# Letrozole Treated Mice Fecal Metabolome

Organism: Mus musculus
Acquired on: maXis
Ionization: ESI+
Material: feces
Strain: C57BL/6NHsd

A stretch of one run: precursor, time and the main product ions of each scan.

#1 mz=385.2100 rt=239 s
high, >33%: 107.0435, 220.1308, 237.1563
mid, 8-33%: 105.0297, 108.0474, 121.0611, 141.0495, 149.0550, 149.0887, 150.0555, 210.1035, 211.1156, 221.1356, 239.1187, 355.2537
low, <8%: 129.0972, 168.0529, 223.1056

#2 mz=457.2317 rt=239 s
high, >33%: 126.0880, 206.1154
mid, 8-33%: 107.0428, 125.1024, 144.0968, 146.0303, 147.0770, 163.0753, 194.1149, 207.1151, 259.0627, 284.0626, 290.0989, 291.1638, 292.1523, 309.1733, 336.1444, 439.1876

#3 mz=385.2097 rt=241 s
high, >33%: 149.0563, 220.1312
mid, 8-33%: 105.0265, 107.0446, 121.0616, 150.0617, 221.1356, 237.1595, 349.1824
low, <8%: 147.1168, 162.0491, 163.0707, 173.0530, 189.0380, 194.1177, 236.1428, 259.1153, 311.1464

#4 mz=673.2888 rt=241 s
high, >33%: 149.0562, 163.0723, 344.1668, 673.2964
mid, 8-33%: 116.0641, 164.0750, 267.1712, 333.1693, 345.1718, 365.1369, 379.1637, 387.1840, 469.2559, 470.2479, 525.2654, 548.2039, 550.1974, 637.1387

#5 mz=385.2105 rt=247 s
high, >33%: 121.0613, 149.0563, 220.1302
mid, 8-33%: 107.0438, 221.1343, 237.1581
low, <8%: 91.0501, 103.0482, 122.0669, 150.0602, 219.1417, 222.1384, 238.1627, 325.0746, 343.0803

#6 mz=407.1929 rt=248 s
high, >33%: 407.1939
mid, 8-33%: 259.1770, 326.0881, 327.1232, 337.1061
low, <8%: 121.0638, 162.0522, 219.0576, 228.0449, 230.0601, 234.1170, 246.1110, 247.0692, 298.1478, 308.1924, 312.0919, 336.0733, 355.1159

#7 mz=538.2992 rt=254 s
high, >33%: 181.0916, 248.1741, 276.1708, 337.1025
mid, 8-33%: 86.0912, 130.0848, 147.9975, 163.0838, 180.1035, 186.9801, 226.1165, 229.1480, 249.1778, 252.1358, 280.1758, 342.1208, 373.2598, 535.3817

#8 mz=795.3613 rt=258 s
high, >33%: 559.2075, 560.2076
mid, 8-33%: 149.0554, 220.1312, 237.1568, 295.0607, 296.0554, 365.1322, 411.1486, 412.1566, 435.1947, 447.1766, 449.1714, 481.1287, 531.2222, 686.2629, 713.3864, 795.3582

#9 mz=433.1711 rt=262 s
high, >33%: 433.1723
mid, 8-33%: 147.0374, 180.0960, 251.1745, 254.0504, 335.2025
low, <8%: 133.1001, 136.0297, 145.0314, 177.0510, 210.0769, 213.0911, 254.1743, 263.1415, 287.1940, 290.1367, 414.2351, 426.2074

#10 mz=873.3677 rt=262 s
high, >33%: 433.1708, 463.1816
mid, 8-33%: 434.1750, 464.1843
low, <8%: 177.0505, 435.1745, 465.1834

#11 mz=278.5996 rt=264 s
high, >33%: 177.0512
mid, 8-33%: 117.0299, 133.0954, 145.0233, 161.0928, 207.9989, 216.9995, 218.9913, 228.0273, 235.0126, 235.9955, 237.0029, 240.0737, 248.1250, 253.0294, 254.0062, 255.0144, 268.0289

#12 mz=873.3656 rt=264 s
high, >33%: 433.1725, 463.1816
mid, 8-33%: 265.1518, 434.1709, 441.2018, 464.1836, 873.3530
low, <8%: 152.0416, 177.0484, 179.0642, 435.1861, 437.1517, 442.2055, 445.1644, 460.1792, 465.1941, 465.2972, 617.2326
